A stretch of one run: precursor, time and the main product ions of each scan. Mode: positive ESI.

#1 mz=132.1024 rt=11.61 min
main peaks, 15-100%: 86.096, 132.100. other peaks, 0-15%: 87.095, 97.010.

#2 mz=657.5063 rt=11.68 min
main peaks, 15-100%: 376.259, 654.471, 655.487, 657.505. other peaks, 0-15%: 129.053, 135.116, 145.103, 184.071, 198.143, 201.163, 307.260, 361.253, 369.303, 377.267, 385.330, 583.458, 598.541, 621.444, 641.475, 643.503.

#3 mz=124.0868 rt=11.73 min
main peaks, 15-100%: 124.087. other peaks, 0-15%: 123.091, 123.121, 124.041.

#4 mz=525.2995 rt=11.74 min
main peaks, 15-100%: 485.358, 522.596, 523.593, 525.299. other peaks, 0-15%: 106.067, 175.146, 181.119, 184.076, 203.184, 207.176, 217.088, 219.172, 224.175, 236.165, 239.170, 243.121, 245.118, 299.169, 301.286, 307.037, 341.300, 355.107, 381.278, 411.159, 411.394, 453.305, 469.199, 469.237, 486.323, 486.365, 488.460, 497.347, 506.424, 523.341, 523.366, 523.401.

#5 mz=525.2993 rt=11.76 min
main peaks, 15-100%: 463.378, 485.364, 522.595, 523.592, 525.299. other peaks, 0-15%: 107.086, 121.100, 127.075, 139.079, 196.078, 202.100, 209.200, 217.024, 233.065, 259.242, 273.085, 291.140, 299.067, 306.038, 319.279, 411.154, 412.164, 417.367, 426.147, 445.364, 448.319, 464.376, 465.796, 468.228, 469.234, 469.285, 486.328, 486.372, 523.337, 523.387, 523.463.

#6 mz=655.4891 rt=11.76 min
main peaks, 15-100%: 376.258, 653.470, 655.489. other peaks, 0-15%: 155.091, 175.151, 199.151, 208.133, 235.133, 269.220, 301.019, 305.255, 319.251, 320.198, 321.196, 323.275, 343.270, 348.296, 355.293, 361.339, 365.183, 370.231, 377.250, 380.231, 464.422, 481.426, 517.396, 533.389, 545.409, 557.427, 561.484, 586.474, 638.526, 643.391, 652.429, 652.491, 652.588.

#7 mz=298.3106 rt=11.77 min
main peaks, 15-100%: 298.314. other peaks, 0-15%: 153.138, 258.302, 279.161, 279.231.

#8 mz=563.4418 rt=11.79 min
main peaks, 15-100%: 101.071, 561.489. other peaks, 0-15%: 102.128, 463.376, 543.477, 545.494, 560.472, 561.399.

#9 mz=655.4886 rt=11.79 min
main peaks, 15-100%: 376.257, 653.481, 655.492. other peaks, 0-15%: 81.069, 99.077, 118.084, 171.113, 179.106, 190.101, 192.110, 209.178, 226.119, 236.256, 240.182, 253.203, 273.159, 279.217, 283.276, 303.160, 309.282, 361.297, 377.266, 423.053, 482.378, 485.360, 486.367, 499.330, 507.476, 527.476, 543.480, 544.479, 559.456, 561.484, 618.537, 652.433, 653.400.

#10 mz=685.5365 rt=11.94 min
main peaks, 15-100%: 683.517, 685.537. other peaks, 0-15%: 93.067, 95.086, 184.077, 213.167, 218.151, 249.186, 259.209, 293.186, 303.234, 321.209, 323.199, 331.266, 332.266, 362.986, 364.301, 376.262, 377.280, 389.194, 404.187, 404.301, 427.388, 437.225, 446.382, 449.345, 485.423, 530.402, 566.479, 578.394, 592.457, 652.463, 669.556, 670.513, 682.348, 682.497.

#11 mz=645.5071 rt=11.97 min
main peaks, 15-100%: 642.478, 643.494, 645.503. other peaks, 0-15%: 125.102, 161.131, 263.160, 330.259, 341.243, 643.409.

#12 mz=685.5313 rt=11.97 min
main peaks, 15-100%: 683.518, 685.536. other peaks, 0-15%: 101.073, 117.091, 154.095, 181.120, 184.072, 223.093, 223.132, 229.169, 229.193, 235.168, 270.194, 293.234, 304.196, 304.229, 307.182, 321.205, 331.263, 361.272, 376.261, 383.172, 393.281, 401.269, 403.354, 404.304, 405.213, 406.304, 529.995, 545.192, 667.477, 670.510, 681.534, 682.332, 682.516, 683.382.

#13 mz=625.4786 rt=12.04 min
main peaks, 15-100%: 623.461, 625.478. other peaks, 0-15%: 108.078, 196.156, 204.119, 261.141, 275.160, 300.086, 300.206, 303.240, 311.256, 313.222, 318.220, 319.253, 329.257, 344.217, 345.991, 346.241, 347.251, 371.103, 493.415, 518.444, 529.438, 540.019, 587.507, 588.492, 590.542, 607.462, 608.476, 609.484, 622.015, 622.401, 622.436, 622.472, 622.509, 622.598.

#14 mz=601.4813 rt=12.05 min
main peaks, 15-100%: 598.459, 599.459, 601.478. other peaks, 0-15%: 105.071, 125.096, 161.135, 189.114, 201.162, 215.174, 279.234, 299.265, 303.154, 417.376, 419.395, 581.462, 582.490, 583.460, 585.497, 586.494, 587.495, 598.422.

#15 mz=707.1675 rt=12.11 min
main peaks, 15-100%: 705.522, 707.167. other peaks, 0-15%: 101.070, 184.075, 223.066, 224.062, 225.042, 226.044, 273.149, 297.081, 299.066, 331.258, 355.067, 356.080, 357.070, 371.100, 372.102, 373.102, 374.095, 445.122, 447.120, 448.112, 449.114, 525.487, 587.498, 617.513, 703.422, 703.480, 703.539, 704.202, 704.421, 704.533, 705.449.

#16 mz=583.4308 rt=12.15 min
main peaks, 15-100%: 581.416, 581.449, 583.433. other peaks, 0-15%: 81.067, 95.079, 101.068, 107.087, 121.100, 125.132, 135.116, 149.100, 167.109, 173.096, 175.150, 179.143, 189.164, 191.141, 201.082, 249.222, 255.238, 277.145, 277.215, 279.226, 281.250, 305.245, 471.312, 473.434, 507.288, 527.377, 527.487, 545.488, 547.504, 562.497, 565.486, 567.480, 580.448.

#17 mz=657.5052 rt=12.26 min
main peaks, 15-100%: 655.493, 657.503. other peaks, 0-15%: 101.071, 119.090, 376.255, 517.393, 565.459, 654.441, 654.484.

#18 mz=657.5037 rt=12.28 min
main peaks, 15-100%: 655.492, 657.505. other peaks, 0-15%: 101.070, 337.272.

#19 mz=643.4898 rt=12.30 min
main peaks, 15-100%: 641.472, 643.491. other peaks, 0-15%: 87.050, 94.064, 99.080, 101.074, 103.040, 126.102, 158.112, 163.109, 165.098, 174.054, 187.119, 300.276, 307.260, 315.187, 318.248, 335.222, 361.222, 362.234, 395.222, 405.365, 425.344, 515.400, 541.368, 567.484, 572.529, 587.469, 604.354, 608.772, 624.472, 625.478, 640.400, 640.456, 640.505, 641.408.

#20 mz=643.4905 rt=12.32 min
main peaks, 15-100%: 641.477, 643.491. other peaks, 0-15%: 155.089, 180.875, 215.147, 228.180, 235.140, 237.134, 263.164, 301.129, 315.197, 331.720, 336.215, 351.287, 363.252, 365.267, 396.153, 529.486, 605.500, 623.478, 640.461, 640.497, 640.681, 641.569.

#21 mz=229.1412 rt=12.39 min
main peaks, 15-100%: 229.141. other peaks, 0-15%: 116.077, 148.087.

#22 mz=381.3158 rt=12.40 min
main peaks, 15-100%: 173.096, 381.314. other peaks, 0-15%: 123.119, 125.084, 142.124, 147.080, 147.119, 164.150, 166.078, 169.109, 170.108, 175.116, 187.118, 194.111, 213.015, 215.143, 227.136, 229.155, 241.161, 245.202, 245.235, 255.164, 257.223, 266.169, 269.188, 297.270, 323.272, 329.316, 363.316, 364.310, 370.070, 379.112.

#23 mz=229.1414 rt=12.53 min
main peaks, 15-100%: 211.136, 229.139. other peaks, 0-15%: 148.092, 190.120, 210.189.

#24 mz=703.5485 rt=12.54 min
main peaks, 15-100%: 101.070, 700.516, 701.531, 703.550. other peaks, 0-15%: 184.076, 699.521, 700.409, 701.123.

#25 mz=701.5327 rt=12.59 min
main peaks, 15-100%: 699.516, 701.531. other peaks, 0-15%: 101.068, 184.079, 381.171, 396.196, 397.197, 698.477, 699.431.

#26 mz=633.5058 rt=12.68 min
main peaks, 15-100%: 630.508, 631.497, 633.506. other peaks, 0-15%: 95.085, 101.067, 111.120, 119.091, 131.088, 156.041, 165.128, 219.209, 235.133, 265.212, 302.226, 330.272, 331.264, 337.293, 421.370, 435.954, 461.395, 489.401, 499.414, 507.455, 513.453, 525.466, 526.467, 533.424, 543.479, 544.482, 566.492, 601.550, 611.490, 612.509, 613.511, 617.527, 629.512.

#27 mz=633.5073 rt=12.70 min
main peaks, 15-100%: 630.512, 631.489, 633.503. other peaks, 0-15%: 81.036, 97.101, 101.074, 107.087, 117.090, 123.114, 125.100, 187.101, 231.168, 245.224, 274.204, 279.232, 313.199, 319.233, 322.204, 373.129, 421.357, 461.400, 502.189, 519.343, 525.458, 526.477, 527.473, 533.409, 543.474, 544.483, 612.504, 613.513, 614.506, 615.535, 629.307, 629.515, 630.423.

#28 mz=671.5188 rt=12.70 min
main peaks, 15-100%: 669.503, 671.523. other peaks, 0-15%: 115.075, 131.084, 132.099, 149.134, 167.075, 173.117, 180.074, 194.136, 208.152, 247.158, 251.121, 263.142, 264.167, 303.210, 306.005, 307.149, 319.233, 333.257, 346.250, 347.254, 348.269, 349.267, 362.239, 364.249, 364.280, 569.484, 602.510, 617.368, 635.523, 653.492, 668.153, 668.487, 669.967.

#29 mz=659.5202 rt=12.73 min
main peaks, 15-100%: 657.507, 659.520. other peaks, 0-15%: 101.071, 656.490.

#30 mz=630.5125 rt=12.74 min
main peaks, 15-100%: 627.495, 628.501, 630.513. other peaks, 0-15%: 609.485, 610.492, 611.506, 612.512, 627.422.

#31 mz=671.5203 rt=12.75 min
main peaks, 15-100%: 669.506, 671.523. other peaks, 0-15%: 132.081, 263.159, 295.181, 325.187, 347.233, 347.258, 362.251, 364.252, 371.261, 420.397, 611.478, 613.440, 668.494, 668.546, 668.592, 669.426, 669.982.

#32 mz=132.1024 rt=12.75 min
main peaks, 15-100%: 86.097, 132.100. other peaks, 0-15%: 87.098.

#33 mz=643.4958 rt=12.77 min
main peaks, 15-100%: 640.498, 641.474, 641.534, 643.496. other peaks, 0-15%: 101.070, 102.129, 116.900, 131.084, 132.097, 135.114, 148.041, 164.110, 193.160, 209.143, 219.134, 220.175, 237.081, 258.164, 261.970, 307.264, 308.269, 325.184, 329.287, 335.226, 340.738, 363.247, 368.304, 413.189, 438.300, 565.427, 596.452, 605.473, 625.480, 627.503, 628.498, 639.536.

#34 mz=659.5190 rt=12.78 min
main peaks, 15-100%: 657.504, 659.520. other peaks, 0-15%: 101.071, 656.488.

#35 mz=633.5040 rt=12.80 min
main peaks, 15-100%: 630.512, 631.501, 633.503. other peaks, 0-15%: 123.113, 235.134, 301.211, 421.368, 493.370, 527.479, 541.460, 543.464, 545.501, 601.523, 612.499, 613.511, 619.527, 629.514, 630.386.

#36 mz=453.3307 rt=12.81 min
main peaks, 15-100%: 187.037, 453.332. other peaks, 0-15%: 81.072, 85.067, 135.114, 145.048, 170.105, 188.038, 205.048, 272.182, 297.264, 450.277.

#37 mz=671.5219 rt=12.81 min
main peaks, 15-100%: 669.506, 671.520. other peaks, 0-15%: 101.070, 103.034, 169.075, 177.167, 191.149, 234.157, 249.149, 260.156, 275.160, 277.207, 289.185, 317.192, 347.259, 356.057, 364.264, 467.319, 496.844, 513.200, 595.572, 604.513, 657.944, 668.438, 668.496, 668.562, 669.412, 669.673, 669.971.

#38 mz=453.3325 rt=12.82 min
main peaks, 15-100%: 187.037, 453.331. other peaks, 0-15%: 167.185, 188.039, 205.039, 450.364.

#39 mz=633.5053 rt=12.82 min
main peaks, 15-100%: 630.512, 631.502, 633.507. other peaks, 0-15%: 101.070, 121.101, 235.133, 421.360, 493.390, 525.465, 612.505, 619.529, 629.502, 630.405.

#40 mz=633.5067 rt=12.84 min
main peaks, 15-100%: 630.514, 631.509, 633.505. other peaks, 0-15%: 101.073, 121.100, 224.134, 235.081, 235.131, 279.226, 293.201, 305.243, 336.750, 421.364, 423.363, 461.398, 525.477, 527.479, 543.467, 544.478, 545.487, 546.206, 559.469, 612.501, 617.539, 619.528, 629.513.

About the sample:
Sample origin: Mus musculus
MS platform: maXis
Preparation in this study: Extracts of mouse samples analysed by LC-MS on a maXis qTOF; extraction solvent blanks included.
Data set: Steatohepatitis progresses to cancer via immunosuppression of HCC
Accession: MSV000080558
